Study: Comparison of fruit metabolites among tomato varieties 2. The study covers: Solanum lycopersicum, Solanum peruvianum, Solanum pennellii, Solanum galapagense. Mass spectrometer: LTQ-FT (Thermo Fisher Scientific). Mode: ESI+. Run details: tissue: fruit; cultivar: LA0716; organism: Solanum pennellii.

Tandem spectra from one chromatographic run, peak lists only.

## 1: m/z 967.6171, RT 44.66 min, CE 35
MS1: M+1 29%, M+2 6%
295.139/3
400.993/2
429.371/4
522.284/11
523.253/7
524.162/3
562.662/4
593.345/13
594.071/5
610.394/12
629.850/8
637.655/5
661.392/8
683.322/26
684.418/46
685.427/100
686.520/32
687.512/44
690.353/8
696.132/5
697.151/3
704.986/8
716.428/7
740.385/15
741.458/17
805.413/29
833.335/5
853.509/5
857.037/9
862.831/13
864.355/4
881.689/32
917.574/5
931.298/8
948.456/3

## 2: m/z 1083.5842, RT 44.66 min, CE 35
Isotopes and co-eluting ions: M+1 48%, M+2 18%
338.998/5
403.382/5
405.272/18
419.201/11
496.367/15
497.441/4
518.206/9
568.888/14
632.430/7
647.287/31
657.424/9
684.092/19
712.255/10
721.421/8
783.476/17
805.489/29
873.402/28
874.437/100
883.184/11
899.605/39
907.518/11
942.463/4
966.497/16
969.511/18
970.204/42
994.821/18
998.763/56
1012.470/54
1013.202/9
1021.696/20
1039.764/5
1050.799/15
1055.656/54
1065.340/10

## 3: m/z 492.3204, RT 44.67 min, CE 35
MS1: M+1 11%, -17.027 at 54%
197.030/2
299.086/100
313.274/3
339.259/1
352.175/3
355.072/2
356.858/1
369.382/4
373.192/4
386.461/2
387.064/12
404.329/1
411.064/1
456.163/16
456.849/76
457.534/2

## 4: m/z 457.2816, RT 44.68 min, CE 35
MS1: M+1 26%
131.125/3
141.136/2
155.153/5
182.875/2
197.133/78
210.926/3
215.063/7
263.292/1
267.113/8
281.224/6
285.111/56
299.074/29
337.053/6
341.152/1
350.799/10
355.116/34
369.128/100
369.822/1
376.906/1

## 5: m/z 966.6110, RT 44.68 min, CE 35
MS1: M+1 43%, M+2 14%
345.044/2
369.385/2
420.395/4
492.442/3
521.381/3
522.440/4
523.320/3
524.449/6
540.360/7
556.020/5
570.885/4
573.462/2
592.541/6
630.429/6
663.249/3
683.441/27
684.445/100
685.358/28
686.359/92
688.157/3
770.874/2
776.679/2
794.576/5
802.599/9
804.690/17
835.473/4
837.778/4
852.480/5
853.612/10
862.316/5
880.733/11
885.550/9
926.892/8
946.565/4
948.010/6
948.752/7

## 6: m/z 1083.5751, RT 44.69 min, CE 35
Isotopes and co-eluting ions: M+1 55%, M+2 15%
348.214/12
356.050/9
372.240/22
422.436/50
468.470/8
480.353/14
485.516/12
496.575/86
499.183/10
664.137/10
707.552/11
740.820/30
760.428/13
763.303/16
784.077/18
786.121/22
804.486/62
805.347/80
836.705/27
837.845/10
873.049/31
885.416/25
995.083/14
1012.672/46
1013.928/11
1055.585/100
1065.862/10

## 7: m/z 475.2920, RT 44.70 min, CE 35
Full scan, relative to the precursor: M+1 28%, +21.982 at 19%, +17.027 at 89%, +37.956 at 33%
144.183/6
161.108/15
188.895/4
195.235/32
236.046/6
241.263/4
247.911/7
267.083/7
270.221/6
274.305/4
291.241/6
299.159/7
303.230/3
308.110/5
320.931/4
324.208/29
325.242/8
331.136/3
338.286/6
375.138/5
383.470/8
387.230/7
394.463/7
407.007/6
407.828/4
415.387/45
419.051/18
422.766/13
431.134/38
439.049/5
456.796/19
457.477/100
458.299/21
459.552/7
466.274/12
467.359/3

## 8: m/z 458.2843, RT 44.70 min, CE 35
131.039/5
140.921/3
157.124/3
181.200/3
184.134/2
197.079/51
197.998/18
201.088/4
215.152/3
260.987/4
267.194/4
281.204/4
285.086/35
286.206/30
295.168/3
298.856/11
300.236/18
306.030/4
315.238/7
321.875/4
338.051/3
351.701/7
356.088/8
367.881/2
368.992/15
370.154/100
376.709/36
377.343/23
377.996/4
406.217/4
426.949/6
440.490/22
441.253/6
443.298/3
448.826/6
453.042/5

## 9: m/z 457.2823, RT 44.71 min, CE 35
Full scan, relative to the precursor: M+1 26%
131.024/1
155.116/4
196.969/79
211.071/2
215.189/8
267.215/4
280.769/5
285.148/49
299.102/23
327.276/2
330.728/1
337.012/2
350.867/7
355.189/31
369.154/100
376.856/2
438.724/3
439.415/1

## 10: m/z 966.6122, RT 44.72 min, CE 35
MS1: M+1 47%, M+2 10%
333.346/4
347.159/2
349.401/5
366.701/5
405.379/4
407.149/2
495.875/1
497.333/8
521.473/17
522.553/3
523.268/10
549.321/2
655.265/9
683.359/27
684.350/100
685.455/44
686.506/25
695.394/5
696.327/6
717.564/1
739.674/2
740.538/5
786.138/1
803.245/1
804.480/12
825.425/2
837.985/3
852.644/8
853.907/6
862.223/6
881.566/3
904.692/7
922.522/2
948.324/6
949.104/3

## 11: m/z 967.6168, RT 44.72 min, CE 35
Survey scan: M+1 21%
405.355/3
430.521/4
501.586/12
507.587/12
524.264/7
570.366/8
592.686/10
628.214/9
629.389/5
641.339/7
655.489/20
683.160/77
684.322/81
685.415/46
686.652/100
687.514/49
688.703/5
695.007/16
741.699/8
756.640/5
761.518/15
772.656/6
802.525/6
804.478/55
805.672/37
838.756/16
844.333/4
853.436/37
854.977/4
863.330/7
876.880/18
881.520/23
882.912/9
895.456/10
939.393/4
949.378/7

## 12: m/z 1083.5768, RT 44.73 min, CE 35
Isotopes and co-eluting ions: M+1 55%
339.186/34
377.157/26
422.382/43
484.745/26
485.441/99
487.693/22
494.539/81
632.422/17
647.476/30
654.417/20
803.229/19
804.901/26
805.586/10
873.321/22
874.596/45
880.616/15
881.736/26
897.737/37
899.499/49
952.547/7
970.651/72
1012.604/57
1013.830/32
1037.777/31
1053.599/19
1055.680/100
1065.524/31

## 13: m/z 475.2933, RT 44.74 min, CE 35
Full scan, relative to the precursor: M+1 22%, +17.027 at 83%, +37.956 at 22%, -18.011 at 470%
184.038/29
195.075/6
203.173/4
222.175/44
285.010/8
291.990/17
319.334/2
333.288/28
334.195/1
336.081/9
337.352/14
343.303/17
358.994/22
364.936/10
366.383/5
382.388/6
383.300/26
386.877/10
390.343/2
391.340/11
402.055/7
405.302/6
415.406/57
417.077/28
419.362/12
426.376/21
457.159/100
458.246/42
459.391/9
466.488/24
467.566/12

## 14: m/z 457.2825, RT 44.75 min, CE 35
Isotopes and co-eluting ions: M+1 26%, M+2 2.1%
131.167/2
155.051/6
167.057/1
196.932/66
211.053/1
215.117/5
266.987/6
281.253/8
285.223/63
299.171/20
337.065/3
350.895/12
355.209/22
369.208/100
376.820/3
438.662/5

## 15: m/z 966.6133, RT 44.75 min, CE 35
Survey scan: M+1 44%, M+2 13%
405.145/5
406.019/6
464.173/7
501.431/3
521.535/15
522.346/31
524.329/5
592.623/5
624.222/3
654.463/9
682.548/7
683.441/86
684.433/76
685.527/56
686.505/100
687.433/26
695.451/14
696.581/6
724.162/4
727.299/5
729.369/6
731.304/4
738.388/4
739.307/7
740.277/16
741.584/3
748.339/8
749.520/19
786.304/6
805.695/5
852.385/20
862.740/8
863.539/4
867.756/7
909.290/2
921.855/4

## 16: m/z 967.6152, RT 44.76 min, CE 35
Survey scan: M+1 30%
365.008/7
404.460/9
485.953/5
494.245/4
521.414/6
522.460/5
523.091/10
523.729/9
524.662/11
559.563/5
575.630/4
592.369/9
593.769/9
683.350/45
684.378/100
685.532/43
686.442/67
687.424/26
711.217/6
713.522/11
730.309/14
736.365/7
741.527/11
750.447/16
751.483/5
804.546/8
806.811/14
809.581/6
837.591/4
853.599/46
854.557/6
879.354/10
880.891/19
907.160/7
948.543/5
949.941/23

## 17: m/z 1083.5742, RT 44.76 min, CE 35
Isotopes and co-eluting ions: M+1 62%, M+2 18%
372.214/14
388.161/22
485.565/11
510.019/5
629.365/9
636.061/28
647.251/53
672.771/8
676.243/24
677.449/20
688.494/23
712.205/18
727.553/40
731.721/24
771.484/5
785.377/5
793.109/8
798.137/10
814.805/3
857.298/26
873.397/100
925.717/18
958.926/20
965.582/15
966.660/45
1042.651/8
1051.610/12
1055.477/57
1065.727/51

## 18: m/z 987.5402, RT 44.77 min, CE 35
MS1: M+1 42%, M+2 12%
355.089/5
381.318/13
497.417/5
498.292/5
499.256/19
569.807/7
612.415/5
639.245/21
659.214/5
660.383/20
661.340/4
684.548/7
706.556/8
731.536/100
737.470/8
754.046/15
822.280/3
825.420/21
827.285/6
830.026/13
831.312/5
837.943/11
843.437/4
874.756/3
876.253/4
885.277/4
893.742/9
916.001/4
919.487/11
967.403/3
969.094/29
969.837/16

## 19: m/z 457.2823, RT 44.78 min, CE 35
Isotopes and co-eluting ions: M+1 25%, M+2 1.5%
131.001/4
137.094/2
155.190/6
196.987/76
211.064/2
215.154/6
263.230/1
266.930/6
281.030/8
285.162/69
299.201/12
336.916/1
351.045/13
355.134/15
369.120/100
438.536/1
439.262/1
449.026/1

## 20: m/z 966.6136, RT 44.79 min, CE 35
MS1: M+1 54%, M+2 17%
347.359/4
364.004/3
431.655/2
476.185/3
501.254/4
521.471/5
523.453/14
524.128/4
580.686/5
592.405/9
635.159/1
646.700/3
673.267/3
683.282/100
684.428/92
685.403/65
686.535/59
687.428/8
740.693/4
749.548/16
802.513/15
803.683/3
804.716/11
827.358/4
852.677/11
853.494/17
872.911/5
880.563/15
881.358/10
905.254/4
931.502/2
937.456/3
949.415/4

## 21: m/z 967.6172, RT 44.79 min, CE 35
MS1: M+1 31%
363.128/19
379.320/6
386.105/5
406.175/6
523.514/2
524.367/3
575.451/15
632.500/4
683.435/54
684.483/100
685.539/68
686.488/77
687.350/56
700.869/3
749.366/3
750.553/13
838.277/4
852.712/2
853.753/29
863.707/7
881.575/28
931.154/21
949.355/79

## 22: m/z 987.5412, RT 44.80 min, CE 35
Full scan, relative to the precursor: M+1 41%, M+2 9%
301.026/1
323.363/16
471.235/7
497.603/3
511.382/5
513.037/5
557.014/9
569.760/5
570.539/44
659.144/11
663.427/7
677.468/14
681.506/3
705.509/8
709.417/14
730.139/7
731.260/100
731.862/4
756.807/20
795.614/5
819.978/4
824.009/6
825.540/16
841.278/3
843.257/12
871.322/12
889.263/6
916.063/4
969.307/3

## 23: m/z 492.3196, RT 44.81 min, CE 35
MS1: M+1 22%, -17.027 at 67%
197.058/3
210.854/3
266.958/2
285.255/1
299.087/100
313.210/4
351.402/9
352.359/1
355.088/3
369.143/7
387.065/28
456.196/17
456.880/86

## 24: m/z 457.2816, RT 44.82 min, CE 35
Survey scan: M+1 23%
131.051/3
137.105/5
155.162/3
197.070/85
215.122/6
263.247/2
266.860/4
281.112/7
285.112/65
299.218/7
350.978/11
355.186/7
369.254/100
376.897/1
438.991/2
440.130/1

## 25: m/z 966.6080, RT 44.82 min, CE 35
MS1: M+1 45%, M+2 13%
364.678/7
367.682/5
378.195/5
386.238/4
405.130/6
446.293/5
486.426/4
492.325/6
521.441/10
522.329/16
523.436/20
524.361/7
572.298/5
592.543/9
627.587/5
683.456/92
684.454/100
685.438/51
686.460/74
688.562/8
689.363/5
696.574/6
729.092/6
739.734/15
740.440/9
749.467/25
804.663/17
838.700/4
852.058/4
852.820/24
853.632/37
880.310/9
881.738/11
947.702/14
948.596/8
949.956/10

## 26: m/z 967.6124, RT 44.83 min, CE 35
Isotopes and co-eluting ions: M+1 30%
481.512/4
482.852/5
521.009/20
554.362/3
577.344/8
584.308/5
588.737/8
592.592/6
593.544/10
619.496/3
624.364/5
674.712/5
679.700/3
683.403/29
684.469/100
685.481/89
686.312/66
687.493/39
701.415/4
741.275/8
750.543/6
786.616/3
795.801/3
799.574/16
803.654/7
804.510/16
805.516/8
816.038/2
852.537/9
853.717/10
857.453/10
862.641/6
863.366/4
877.121/10
881.506/10
940.784/16

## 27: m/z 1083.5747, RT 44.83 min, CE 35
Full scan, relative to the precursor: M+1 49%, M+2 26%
372.272/16
422.459/8
471.227/6
496.364/79
632.473/13
647.512/22
739.262/10
783.107/18
857.478/6
874.300/47
880.424/17
898.646/13
949.869/42
966.335/15
995.972/5
1012.509/53
1037.689/18
1039.618/25
1040.502/20
1054.523/19
1055.603/100

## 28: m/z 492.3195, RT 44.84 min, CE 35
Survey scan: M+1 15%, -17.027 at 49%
196.897/4
210.767/2
224.877/1
266.773/2
284.995/2
299.160/100
313.202/7
319.258/1
320.276/2
355.266/2
369.173/12
387.054/94
404.239/1
410.749/1
456.295/31
457.060/88
473.570/1
474.357/2

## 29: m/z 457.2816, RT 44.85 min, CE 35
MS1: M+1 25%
131.119/4
155.132/2
196.961/75
215.134/5
263.297/1
266.940/3
281.158/7
285.088/60
299.146/2
350.222/2
350.976/11
355.126/1
369.131/100

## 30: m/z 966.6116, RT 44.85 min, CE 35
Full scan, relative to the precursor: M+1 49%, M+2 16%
347.027/3
374.213/6
413.401/2
484.995/3
486.282/3
521.288/16
522.351/13
523.521/4
524.262/5
566.950/3
592.408/4
626.530/2
635.503/1
683.305/55
684.460/100
685.465/9
686.532/70
687.364/4
697.152/1
739.664/2
740.280/5
749.370/10
802.518/6
804.628/5
805.545/1
852.390/8
853.446/13
855.856/3
865.933/1
878.636/5
880.595/3
904.753/2
923.107/1
930.314/4
948.396/7

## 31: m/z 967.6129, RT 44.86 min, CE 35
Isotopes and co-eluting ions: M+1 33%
386.100/22
403.270/12
405.237/17
476.542/8
493.212/11
522.393/12
523.448/10
559.939/8
595.502/6
608.763/14
618.733/35
627.384/11
635.448/17
655.877/8
684.517/93
685.613/62
686.455/37
687.539/100
689.619/32
697.453/22
704.266/7
739.576/18
740.591/11
750.621/30
805.473/7
819.063/15
853.359/31
862.964/24
863.698/49
879.635/27
881.975/35
907.735/44
917.628/12
931.217/12
947.045/9
949.623/22

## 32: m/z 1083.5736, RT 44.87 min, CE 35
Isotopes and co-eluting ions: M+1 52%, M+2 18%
311.727/23
495.232/10
496.297/16
498.297/22
525.220/45
599.052/28
619.618/7
632.398/29
647.433/19
659.480/15
664.398/6
672.130/20
673.867/9
676.194/21
700.249/23
727.830/9
741.726/9
781.715/8
783.492/6
799.551/14
837.740/7
854.491/9
873.781/70
881.572/69
899.277/31
935.457/20
936.337/23
966.731/19
1012.715/82
1013.606/100
1024.890/27
1025.923/10
1053.668/7
1055.511/50
1056.852/11
1065.497/7

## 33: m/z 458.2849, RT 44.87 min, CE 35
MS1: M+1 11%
132.127/2
155.034/3
156.118/1
196.962/53
198.029/36
266.854/2
267.743/4
281.049/6
282.285/7
285.132/30
286.193/52
304.202/2
328.219/2
351.099/3
351.878/12
369.202/26
370.244/100
440.394/1
441.274/2
449.007/4

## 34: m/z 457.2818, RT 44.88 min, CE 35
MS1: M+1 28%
130.967/2
137.167/2
155.136/2
197.084/77
215.095/6
263.261/3
266.928/2
281.222/4
285.197/65
350.908/11
369.144/100

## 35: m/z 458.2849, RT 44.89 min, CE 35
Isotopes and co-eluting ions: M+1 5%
179.946/1
196.964/58
198.070/39
215.081/4
216.169/3
264.172/2
266.858/2
267.942/2
281.184/3
281.989/7
285.089/36
286.103/39
300.105/1
304.192/2
322.161/1
350.660/2
351.873/11
369.379/34
370.186/100
377.308/2
427.337/1

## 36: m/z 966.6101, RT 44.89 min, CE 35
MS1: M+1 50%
323.982/3
406.193/4
517.165/2
521.351/1
522.844/9
524.585/6
581.583/3
590.931/2
592.647/8
593.324/11
636.602/9
652.482/4
683.390/70
684.458/100
685.388/76
686.343/96
695.090/5
696.391/4
699.072/3
740.533/13
741.408/2
749.465/6
767.452/10
772.711/9
782.664/6
791.648/13
801.478/7
803.443/10
804.649/25
808.659/1
843.032/1
852.615/74
853.699/6
880.806/27
881.747/3
886.500/2

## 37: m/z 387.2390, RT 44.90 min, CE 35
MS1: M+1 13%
127.132/17
155.073/8
197.128/9
215.130/62
238.756/4
281.044/4
299.172/100
327.207/1
350.869/1
369.124/99

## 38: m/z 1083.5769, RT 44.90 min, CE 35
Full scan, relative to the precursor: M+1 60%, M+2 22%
338.981/13
372.183/5
496.360/42
498.044/26
510.489/36
581.966/9
608.980/6
610.003/11
684.426/45
771.592/7
800.455/46
854.605/24
874.925/9
881.679/62
964.552/14
966.585/5
985.143/16
988.775/20
1012.137/8
1013.494/60
1025.926/25
1047.927/8
1055.584/100
1056.719/68

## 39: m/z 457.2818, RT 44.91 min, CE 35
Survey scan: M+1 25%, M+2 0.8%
130.988/2
137.115/4
155.131/3
197.026/65
215.138/7
263.187/2
267.051/2
280.993/7
285.182/58
350.845/12
369.106/100

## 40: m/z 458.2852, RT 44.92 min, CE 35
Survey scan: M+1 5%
131.147/2
155.196/4
156.129/2
196.997/57
198.091/28
215.103/2
215.957/3
266.970/2
268.052/1
280.987/1
282.153/6
285.120/31
286.161/40
350.745/3
351.381/1
352.027/11
369.329/28
370.136/100
441.008/1
